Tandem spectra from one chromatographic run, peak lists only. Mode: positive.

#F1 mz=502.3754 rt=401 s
Product m/z            Relative intensity (%)
161.106                38
220.076                29
410.724                32
415.179                31
433.186                62
451.226                36
456.209                40
457.206                29
485.348                57
502.381                100

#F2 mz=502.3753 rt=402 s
Product m/z            Relative intensity (%)
117.067                55
223.101                55
359.202                82
385.177                71
433.188                69
451.192                100
456.206                100
465.157                59
485.346                95
485.407                55

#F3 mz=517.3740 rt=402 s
Product m/z            Relative intensity (%)
108.037                6
137.015                6
185.137                8
210.146                7
256.039                7
339.284                7
359.193                7
473.202                6
479.278                7
517.372                100

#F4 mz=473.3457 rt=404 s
Product m/z            Relative intensity (%)
137.022                6
159.119                6
237.133                7
259.176                7
297.884                11
376.824                6
398.255                6
403.127                8
441.329                9
473.342                100

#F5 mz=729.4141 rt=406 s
Product m/z            Relative intensity (%)
459.259                4
600.373                2
633.362                6
651.375                100
652.378                37
653.381                9
729.407                15

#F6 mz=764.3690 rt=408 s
Product m/z            Relative intensity (%)
315.177                9
461.273                15
537.303                9
651.375                100
652.375                49
653.377                10
665.393                9
683.398                39
684.408                19
685.405                10

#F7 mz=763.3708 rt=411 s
Product m/z            Relative intensity (%)
339.173                11
367.199                11
385.206                13
570.352                9
651.374                100
652.382                39
653.381                29
683.399                43
684.404                20
687.369                9

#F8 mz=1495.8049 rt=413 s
Product m/z            Relative intensity (%)
557.194                5
651.380                5
669.380                5
701.422                8
703.419                5
785.340                11
786.349                6
817.366                100
818.370                47
819.370                23

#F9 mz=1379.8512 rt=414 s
Product m/z            Relative intensity (%)
669.385                6
670.389                2
701.414                100
702.417                44
703.418                10
704.420                2

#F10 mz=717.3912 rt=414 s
Product m/z            Relative intensity (%)
461.271                14
491.294                8
586.369                9
637.359                35
638.368                8
683.398                13
684.405                10
685.403                8
715.427                76
717.385                100

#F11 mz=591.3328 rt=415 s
Product m/z            Relative intensity (%)
170.022                4
265.153                4
541.287                8
542.289                3
559.296                5
573.318                11
574.320                6
575.330                4
589.429                6
591.328                100

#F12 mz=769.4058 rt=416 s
Product m/z            Relative intensity (%)
245.974                12
261.115                13
634.352                12
653.382                15
669.382                32
670.398                26
701.414                100
702.419                45
703.421                20
753.304                14

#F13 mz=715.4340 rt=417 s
Product m/z            Relative intensity (%)
477.271                12
594.368                5
637.357                30
638.362                9
639.363                6
651.370                4
683.402                11
684.412                4
685.391                4
715.428                100

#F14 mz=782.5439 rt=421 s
Product m/z            Relative intensity (%)
417.922                7
430.106                7
476.258                7
530.335                7
537.246                11
637.362                8
701.410                11
779.538                8
780.544                14
782.539                100

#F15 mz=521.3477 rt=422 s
Product m/z            Relative intensity (%)
124.119                8
147.122                7
197.986                11
276.108                9
299.093                8
336.905                7
385.174                7
439.160                10
442.177                8
521.344                100

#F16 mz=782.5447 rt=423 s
Product m/z            Relative intensity (%)
236.156                11
256.950                13
327.222                11
704.423                12
715.419                11
778.455                12
779.548                13
780.448                13
780.542                13
782.537                100

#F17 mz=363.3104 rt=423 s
Product m/z            Relative intensity (%)
159.114                99
173.135                59
205.090                57
224.163                62
241.002                63
245.998                54
257.250                58
287.309                75
292.140                64
363.306                100

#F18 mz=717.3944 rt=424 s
Product m/z            Relative intensity (%)
348.683                4
353.190                5
445.244                5
461.272                5
612.379                4
637.362                31
638.360                13
683.400                8
715.425                39
717.388                100

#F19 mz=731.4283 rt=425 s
Product m/z            Relative intensity (%)
207.078                8
478.279                8
539.313                8
540.326                8
651.374                69
652.378                38
653.383                15
701.407                8
729.426                10
731.425                100

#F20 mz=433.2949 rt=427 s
Product m/z            Relative intensity (%)
226.951                11
325.202                6
334.655                6
352.667                6
376.654                7
413.300                6
414.301                6
415.307                7
431.287                10
433.292                100

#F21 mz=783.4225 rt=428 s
Product m/z            Relative intensity (%)
155.039                10
568.376                12
683.419                23
684.409                40
685.410                10
707.396                15
715.431                100
716.430                44
717.434                16
737.400                12

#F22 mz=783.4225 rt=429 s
Product m/z            Relative intensity (%)
259.102                8
367.200                8
653.387                13
683.400                31
684.408                19
685.411                9
707.391                19
715.429                100
716.431                33
733.413                8

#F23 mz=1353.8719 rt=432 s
Product m/z            Relative intensity (%)
159.115                22
173.132                18
223.127                15
285.184                14
375.262                14
497.339                14
629.392                100
630.394                46
661.413                25
715.428                29

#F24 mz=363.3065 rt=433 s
Product m/z            Relative intensity (%)
147.113                3
149.128                4
157.100                8
158.101                3
159.117                5
223.131                5
233.118                3
251.177                3
255.136                4
363.304                100

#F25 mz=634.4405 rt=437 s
Product m/z            Relative intensity (%)
161.131                13
163.151                15
173.135                15
174.127                13
177.147                13
249.158                15
446.213                15
610.252                13
632.409                20
634.433                100

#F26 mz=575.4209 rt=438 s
Product m/z            Relative intensity (%)
145.107                28
196.014                19
308.680                26
316.053                21
359.212                22
369.217                22
395.368                66
396.366                29
413.377                100
414.382                29

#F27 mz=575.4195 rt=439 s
Product m/z            Relative intensity (%)
213.160                5
226.949                6
395.363                12
413.375                27
414.374                9
415.384                5
469.774                5
539.289                5
573.308                5
575.414                100

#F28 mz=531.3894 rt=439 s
Product m/z            Relative intensity (%)
175.126                4
253.190                4
255.138                4
262.135                3
292.065                4
318.894                3
349.181                3
350.193                3
455.149                3
531.384                100

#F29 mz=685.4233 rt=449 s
Product m/z            Relative intensity (%)
243.106                2
244.117                1
257.126                2
272.148                2
350.195                2
445.273                2
461.278                1
653.391                6
654.391                2
685.418                100

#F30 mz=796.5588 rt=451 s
Product m/z            Relative intensity (%)
161.088                4
167.113                5
249.970                4
320.267                4
356.103                5
517.361                4
533.700                5
749.790                5
794.549                6
796.554                100

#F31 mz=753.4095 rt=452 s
Product m/z            Relative intensity (%)
181.155                15
290.249                29
291.252                15
558.476                19
559.485                17
576.492                100
577.502                38
686.431                17
738.547                43
739.551                24

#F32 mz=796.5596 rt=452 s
Product m/z            Relative intensity (%)
645.297                3
715.431                4
731.419                4
732.414                3
742.878                3
748.380                4
750.215                3
794.501                6
794.565                4
796.552                100

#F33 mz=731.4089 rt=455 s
Product m/z            Relative intensity (%)
418.334                5
529.332                5
548.460                5
651.378                15
652.385                7
697.428                5
698.428                5
702.407                5
729.439                23
731.404                100

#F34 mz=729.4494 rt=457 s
Product m/z            Relative intensity (%)
155.043                2
159.118                5
273.118                2
296.120                2
651.369                11
652.380                2
697.409                7
698.416                5
700.432                3
729.445                100

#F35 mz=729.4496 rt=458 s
Product m/z            Relative intensity (%)
212.156                3
286.130                2
288.150                3
367.200                3
582.394                3
651.377                7
697.417                12
698.423                5
727.424                3
729.446                100

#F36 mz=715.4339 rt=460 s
Product m/z            Relative intensity (%)
287.140                3
366.188                4
461.270                4
568.379                5
638.363                3
666.400                4
683.407                9
684.400                4
713.407                3
715.428                100

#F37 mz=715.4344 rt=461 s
Product m/z            Relative intensity (%)
259.104                5
273.120                5
461.271                5
477.269                6
568.378                6
653.393                6
683.405                29
684.402                14
685.414                6
715.428                100

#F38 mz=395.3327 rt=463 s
Product m/z            Relative intensity (%)
125.132                16
199.150                9
251.179                17
253.194                12
269.191                25
271.204                13
311.237                12
377.319                30
378.317                10
395.328                100

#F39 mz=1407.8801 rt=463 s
Product m/z            Relative intensity (%)
683.412                4
684.402                4
685.414                2
715.429                100
716.430                39
716.514                2
717.433                12
718.432                3
1407.875               3

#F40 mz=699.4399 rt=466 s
Product m/z            Relative intensity (%)
139.045                4
244.111                2
257.127                3
350.194                2
445.282                4
631.397                2
635.378                3
667.408                4
668.410                5
699.431                100

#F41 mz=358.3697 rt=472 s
Product m/z            Relative intensity (%)
158.995                11
220.120                16
220.931                12
223.140                11
226.953                10
256.144                13
288.917                16
299.180                13
355.277                14
358.367                100

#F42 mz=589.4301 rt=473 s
Product m/z            Relative intensity (%)
265.211                9
288.055                8
304.052                7
377.341                7
400.406                7
427.279                7
467.800                7
548.305                7
587.322                16
589.426                100

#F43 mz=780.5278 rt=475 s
Product m/z            Relative intensity (%)
245.152                15
362.921                15
363.245                16
383.241                16
513.249                15
573.208                17
601.443                17
604.482                41
765.528                22
780.521                100

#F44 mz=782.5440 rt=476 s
Product m/z            Relative intensity (%)
156.140                2
604.496                4
606.471                2
622.458                3
681.855                3
764.526                4
779.530                6
780.518                19
780.638                2
782.539                100

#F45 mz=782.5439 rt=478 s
Product m/z            Relative intensity (%)
301.208                3
430.921                4
536.307                3
576.373                3
606.478                3
612.366                5
647.271                4
765.549                4
780.531                17
782.538                100

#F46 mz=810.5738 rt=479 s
Product m/z            Relative intensity (%)
147.113                7
176.029                5
304.054                6
328.823                6
358.300                5
362.131                5
417.333                7
630.769                8
698.300                5
810.571                100

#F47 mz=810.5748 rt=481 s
Product m/z            Relative intensity (%)
399.110                6
406.749                5
449.225                7
528.307                7
586.486                6
807.566                6
807.679                5
808.519                13
808.555                9
810.571                100

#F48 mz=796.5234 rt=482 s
Product m/z            Relative intensity (%)
185.043                9
320.251                20
358.143                8
582.369                14
612.369                29
622.448                7
778.507                24
779.516                13
794.536                30
796.520                100

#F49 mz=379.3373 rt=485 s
Product m/z            Relative intensity (%)
144.096                8
157.100                52
158.101                8
159.113                20
172.110                8
185.130                18
198.127                8
253.202                8
312.176                9
379.333                100

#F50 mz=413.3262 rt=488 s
Product m/z            Relative intensity (%)
370.878                2
391.747                2
395.365                5
395.758                4
396.259                3
404.764                18
405.268                8
405.769                4
411.354                3
413.323                100

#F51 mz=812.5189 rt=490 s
Product m/z            Relative intensity (%)
203.050                13
313.125                5
320.253                6
321.270                7
390.295                5
612.369                7
613.371                4
696.389                7
810.567                40
812.510                100

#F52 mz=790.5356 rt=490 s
Product m/z            Relative intensity (%)
138.090                27
156.100                13
410.322                13
610.466                100
611.468                47
612.474                17
628.473                25
772.514                81
773.521                59
774.529                14

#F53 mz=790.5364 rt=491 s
Product m/z            Relative intensity (%)
138.092                12
274.210                10
338.233                11
610.465                100
611.476                13
612.469                10
628.472                27
772.517                54
773.522                33
774.527                15

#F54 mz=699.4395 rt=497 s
Product m/z            Relative intensity (%)
139.042                8
159.967                8
226.949                22
424.895                10
492.894                8
495.177                8
505.841                9
654.394                8
697.380                10
699.431                100

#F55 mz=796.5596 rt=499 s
Product m/z            Relative intensity (%)
226.948                3
367.345                3
428.429                3
620.472                3
626.376                3
779.535                3
780.539                3
792.530                3
794.538                25
796.552                100

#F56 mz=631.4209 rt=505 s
Product m/z            Relative intensity (%)
123.114                10
158.962                12
183.117                10
220.930                15
226.947                14
408.278                14
430.911                11
613.409                15
629.368                10
631.413                100

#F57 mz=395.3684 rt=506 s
Product m/z            Relative intensity (%)
131.085                9
133.101                6
145.098                8
157.099                11
159.116                8
255.212                7
275.273                10
289.281                7
393.345                10
395.367                100

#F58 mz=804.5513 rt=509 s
Product m/z            Relative intensity (%)
109.099                17
138.089                20
608.446                15
608.492                16
624.480                77
625.488                44
642.485                32
644.507                17
786.529                100
787.535                46

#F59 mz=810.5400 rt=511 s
Product m/z            Relative intensity (%)
422.328                6
561.277                6
625.472                6
626.388                13
627.386                6
627.489                10
764.528                6
792.516                12
808.556                13
810.534                100

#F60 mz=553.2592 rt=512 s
Product m/z            Relative intensity (%)
196.039                10
275.123                10
277.141                10
311.262                8
370.157                8
418.060                9
455.811                11
511.384                9
551.486                14
553.253                100

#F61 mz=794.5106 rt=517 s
Product m/z            Relative intensity (%)
153.096                7
185.051                7
226.951                19
231.218                7
274.062                7
489.414                8
728.696                7
766.511                11
792.509                9
794.503                100

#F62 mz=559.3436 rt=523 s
Product m/z            Relative intensity (%)
187.112                1
288.921                2
362.926                1
424.895                1
464.304                1
471.943                1
484.829                1
527.311                1
557.326                1
559.341                100

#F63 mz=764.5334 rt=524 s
Product m/z            Relative intensity (%)
161.121                6
226.957                5
254.878                5
271.102                6
304.898                6
400.096                5
478.294                5
737.508                5
760.473                6
764.527                100

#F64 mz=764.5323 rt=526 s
Product m/z            Relative intensity (%)
218.926                2
226.949                5
242.930                2
288.920                5
488.864                3
510.293                2
718.358                3
761.491                3
761.602                2
764.526                100

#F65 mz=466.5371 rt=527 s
Product m/z            Relative intensity (%)
131.081                6
271.269                6
288.062                6
396.754                6
409.268                8
418.773                7
423.288                6
431.280                6
456.233                6
466.535                100

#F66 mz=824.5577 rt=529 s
Product m/z            Relative intensity (%)
465.136                10
640.409                19
666.569                10
764.527                14
776.234                12
807.530                11
810.538                11
822.566                17
822.636                11
824.551                100

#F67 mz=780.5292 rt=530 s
Product m/z            Relative intensity (%)
201.035                5
203.051                9
390.296                6
404.315                5
554.330                6
582.359                6
612.371                9
762.507                4
778.536                6
780.524                100

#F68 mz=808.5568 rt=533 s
Product m/z            Relative intensity (%)
184.074                12
220.091                11
226.949                16
314.283                11
555.329                11
626.389                17
680.760                11
761.494                10
764.517                12
808.558                100

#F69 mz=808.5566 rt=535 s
Product m/z            Relative intensity (%)
147.118                6
226.948                10
263.132                7
314.220                6
428.120                6
582.362                7
715.301                6
764.529                9
806.537                15
808.552                100

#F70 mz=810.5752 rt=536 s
Product m/z            Relative intensity (%)
390.299                2
629.473                1
640.403                1
762.511                1
781.534                1
792.554                4
807.557                2
808.048                3
808.537                17
810.568                100

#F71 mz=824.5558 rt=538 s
Product m/z            Relative intensity (%)
348.284                7
436.296                5
543.321                5
610.388                6
640.402                45
641.407                16
806.537                11
807.534                10
822.547                6
824.551                100

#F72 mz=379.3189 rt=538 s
Product m/z            Relative intensity (%)
151.149                6
195.168                6
219.129                6
309.145                8
313.206                13
318.141                8
339.952                6
358.239                8
377.249                6
379.315                100

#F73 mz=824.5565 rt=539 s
Product m/z            Relative intensity (%)
348.282                4
610.381                3
611.391                3
640.400                17
641.399                9
642.401                3
806.534                7
807.536                4
821.542                3
824.549                100

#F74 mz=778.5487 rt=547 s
Product m/z            Relative intensity (%)
174.127                6
184.114                7
192.124                6
348.255                5
390.295                6
476.372                6
529.744                6
601.462                9
602.467                6
778.537                100

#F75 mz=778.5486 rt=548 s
Product m/z            Relative intensity (%)
135.040                3
201.043                3
226.951                7
329.155                3
424.163                3
463.245                3
600.462                3
775.531                4
776.531                8
778.543                100

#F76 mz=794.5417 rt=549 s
Product m/z            Relative intensity (%)
185.037                9
203.055                10
226.950                8
244.074                8
334.274                9
404.313                11
536.284                7
626.387                15
791.538                8
794.536                100

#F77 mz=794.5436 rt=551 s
Product m/z            Relative intensity (%)
201.036                6
203.051                8
334.269                7
404.312                9
418.325                5
568.341                8
596.375                4
626.387                12
627.389                4
794.539                100

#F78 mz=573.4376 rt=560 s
Product m/z            Relative intensity (%)
321.686                6
322.171                5
432.277                5
507.350                5
507.786                5
525.349                8
527.146                5
569.869                5
570.369                8
573.432                100

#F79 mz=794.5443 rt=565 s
Product m/z            Relative intensity (%)
191.141                10
226.949                8
230.118                6
652.411                9
709.971                7
776.528                7
780.576                7
791.541                7
792.553                42
794.540                100

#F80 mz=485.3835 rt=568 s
Product m/z            Relative intensity (%)
124.084                2
135.000                3
194.935                2
271.124                3
385.227                3
385.271                3
427.795                3
482.537                4
483.526                2
485.381                100

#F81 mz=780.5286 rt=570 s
Product m/z            Relative intensity (%)
203.049                12
226.953                9
317.208                11
320.249                7
334.272                15
335.274                8
604.533                9
778.499                7
778.546                7
780.522                100

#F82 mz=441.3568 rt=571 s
Product m/z            Relative intensity (%)
142.077                6
217.154                7
328.173                6
328.899                5
378.701                5
393.254                5
410.748                5
421.283                6
421.747                5
441.354                100

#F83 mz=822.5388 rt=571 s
Product m/z            Relative intensity (%)
263.122                17
278.137                8
370.331                7
507.256                7
643.491                10
656.385                7
794.538                15
795.533                10
805.528                8
822.536                100

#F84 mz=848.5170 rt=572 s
Product m/z            Relative intensity (%)
277.139                11
315.300                10
320.260                12
498.299                13
780.521                100
781.525                46
782.526                21
783.537                16
802.499                19
806.355                11

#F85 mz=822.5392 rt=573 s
Product m/z            Relative intensity (%)
216.922                9
226.950                15
348.288                12
540.274                10
549.258                9
656.508                9
794.529                10
795.544                9
820.509                11
822.534                100

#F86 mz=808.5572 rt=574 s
Product m/z            Relative intensity (%)
107.051                9
289.283                9
290.240                13
341.146                11
348.289                10
366.789                10
400.112                9
404.359                9
794.700                11
808.559                100

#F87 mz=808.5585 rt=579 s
Product m/z            Relative intensity (%)
201.033                10
226.949                10
330.148                16
337.238                9
348.286                19
418.320                9
640.407                9
806.530                18
806.597                11
808.551                100

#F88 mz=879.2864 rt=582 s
Product m/z            Relative intensity (%)
172.114                19
247.037                8
268.020                8
471.104                100
472.109                34
473.105                62
474.109                27
475.103                13
808.556                10
810.568                11

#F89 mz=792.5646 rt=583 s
Product m/z            Relative intensity (%)
185.046                3
298.100                3
306.914                3
315.187                3
522.177                3
610.460                3
776.540                3
790.540                7
791.062                4
792.560                100

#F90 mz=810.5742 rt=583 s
Product m/z            Relative intensity (%)
226.952                13
369.355                11
540.882                12
764.521                20
765.523                14
766.546                18
776.518                12
793.571                12
808.556                25
810.570                100

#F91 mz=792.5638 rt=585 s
Product m/z            Relative intensity (%)
226.951                4
510.304                3
574.517                2
591.509                2
609.530                2
637.429                2
652.416                2
778.528                2
790.540                4
792.560                100

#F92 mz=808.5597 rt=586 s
Product m/z            Relative intensity (%)
201.036                7
203.052                7
348.287                3
418.327                6
432.344                4
582.359                6
610.388                4
640.401                7
641.409                4
808.555                100

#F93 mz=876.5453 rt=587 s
Product m/z            Relative intensity (%)
201.034                13
471.101                23
582.354                14
640.399                31
641.402                12
808.555                100
809.555                69
810.555                16
830.537                56
831.545                14

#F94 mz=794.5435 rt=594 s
Product m/z            Relative intensity (%)
201.034                3
203.052                3
334.270                7
404.311                2
526.297                2
568.342                2
596.371                2
791.534                2
792.562                3
794.537                100

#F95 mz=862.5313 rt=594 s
Product m/z            Relative intensity (%)
201.035                10
334.269                15
667.409                9
728.795                11
794.537                100
795.541                46
796.544                14
816.538                14
817.511                11
862.523                10

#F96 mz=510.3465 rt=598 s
Product m/z            Relative intensity (%)
197.220                14
410.466                11
412.885                11
508.252                13
508.333                13
508.402                16
508.447                13
508.538                14
508.581                95
510.344                100

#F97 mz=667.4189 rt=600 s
Product m/z            Relative intensity (%)
226.954                19
360.107                9
599.428                100
600.426                48
601.441                9
621.407                29
622.412                15
664.437                10
664.505                17
665.438                9

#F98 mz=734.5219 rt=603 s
Product m/z            Relative intensity (%)
158.963                19
226.954                17
364.989                10
419.227                13
430.911                14
467.540                10
572.463                12
599.427                13
655.471                10
734.516                100

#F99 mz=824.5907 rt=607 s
Product m/z            Relative intensity (%)
313.120                8
334.270                9
646.591                6
647.581                7
778.551                7
779.788                6
791.552                10
809.665                7
822.566                12
824.586                100

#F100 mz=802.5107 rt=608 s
Product m/z            Relative intensity (%)
226.954                21
289.236                12
406.331                9
410.063                10
574.483                15
665.373                10
734.516                100
735.518                33
756.507                10
782.573                12

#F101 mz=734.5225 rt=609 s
Product m/z            Relative intensity (%)
128.064                1
202.040                1
226.952                2
320.255                2
362.925                1
556.470                1
718.516                1
731.992                1
733.001                1
734.518                100

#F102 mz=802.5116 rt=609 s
Product m/z            Relative intensity (%)
202.046                11
226.946                12
277.241                7
325.224                9
360.046                7
522.600                12
734.516                100
735.528                40
736.526                13
782.566                11

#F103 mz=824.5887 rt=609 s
Product m/z            Relative intensity (%)
293.172                11
509.174                10
760.525                20
763.522                9
779.535                20
780.567                12
808.640                9
821.595                12
822.567                15
824.581                100

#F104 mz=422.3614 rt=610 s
Product m/z            Relative intensity (%)
313.029                8
321.241                7
336.194                7
371.688                7
382.783                7
389.765                9
393.732                7
397.755                7
404.763                10
422.363                100

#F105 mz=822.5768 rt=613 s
Product m/z            Relative intensity (%)
201.035                9
203.051                21
226.949                8
353.264                8
429.241                13
432.344                9
446.362                8
640.473                9
654.415                18
822.572                100

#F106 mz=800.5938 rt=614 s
Product m/z            Relative intensity (%)
301.140                10
413.265                100
414.268                16
584.504                10
586.514                17
602.510                16
604.527                14
620.524                25
734.513                15
782.568                15

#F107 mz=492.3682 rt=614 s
Product m/z            Relative intensity (%)
116.070                21
361.201                29
379.914                17
413.255                44
444.315                20
473.318                23
474.319                19
489.338                17
489.793                22
492.366                100

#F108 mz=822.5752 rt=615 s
Product m/z            Relative intensity (%)
201.037                14
203.050                29
226.952                20
362.299                23
429.237                24
432.346                15
654.412                28
778.564                17
780.559                17
822.571                100

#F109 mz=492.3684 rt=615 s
Product m/z            Relative intensity (%)
111.110                23
142.089                23
239.237                23
357.886                23
369.362                28
381.188                25
439.854                23
486.289                27
489.474                27
492.364                100

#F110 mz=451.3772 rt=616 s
Product m/z            Relative intensity (%)
158.964                6
189.017                5
228.241                5
236.065                6
383.153                5
384.190                6
413.265                16
419.292                5
449.218                10
451.375                100

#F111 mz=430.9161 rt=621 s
Product m/z            Relative intensity (%)
158.959                13
168.049                10
193.017                9
217.997                10
226.951                100
227.950                12
260.032                9
343.205                14
360.319                8
428.739                12

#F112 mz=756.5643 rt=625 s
Product m/z            Relative intensity (%)
158.962                5
226.950                6
502.336                5
582.375                4
686.457                5
711.377                6
712.371                4
754.502                9
754.579                4
756.556                100

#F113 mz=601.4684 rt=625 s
Product m/z            Relative intensity (%)
142.937                4
164.920                5
179.107                4
187.141                4
226.950                10
289.137                4
301.138                4
598.407                6
599.391                4
601.462                100

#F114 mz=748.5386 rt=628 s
Product m/z            Relative intensity (%)
226.947                2
320.249                2
362.925                1
442.865                2
568.464                1
584.477                1
709.382                5
710.387                2
746.841                2
748.532                100

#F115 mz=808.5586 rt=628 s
Product m/z            Relative intensity (%)
201.035                16
203.051                10
348.284                17
418.324                7
432.345                8
582.367                8
610.391                9
640.398                8
680.436                7
808.554                100

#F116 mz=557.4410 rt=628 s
Product m/z            Relative intensity (%)
135.049                2
216.934                2
252.880                3
352.794                2
356.907                2
514.807                2
554.382                2
554.850                2
555.404                2
557.438                100

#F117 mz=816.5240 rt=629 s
Product m/z            Relative intensity (%)
255.208                6
370.331                6
436.342                6
748.533                100
749.533                56
750.534                22
751.552                7
813.514                7
814.569                7
814.677                9

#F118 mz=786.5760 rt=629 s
Product m/z            Relative intensity (%)
190.121                33
193.157                12
208.129                29
289.214                17
472.380                17
606.507                32
607.518                23
768.561                100
769.560                56
770.570                25

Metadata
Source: Cyanobacteria
Acquired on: maXis
Preparation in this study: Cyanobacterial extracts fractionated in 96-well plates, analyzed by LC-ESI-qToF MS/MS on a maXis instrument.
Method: LC-ESI-qToF MS/MS, maXis
Dataset: Cyanobacteria
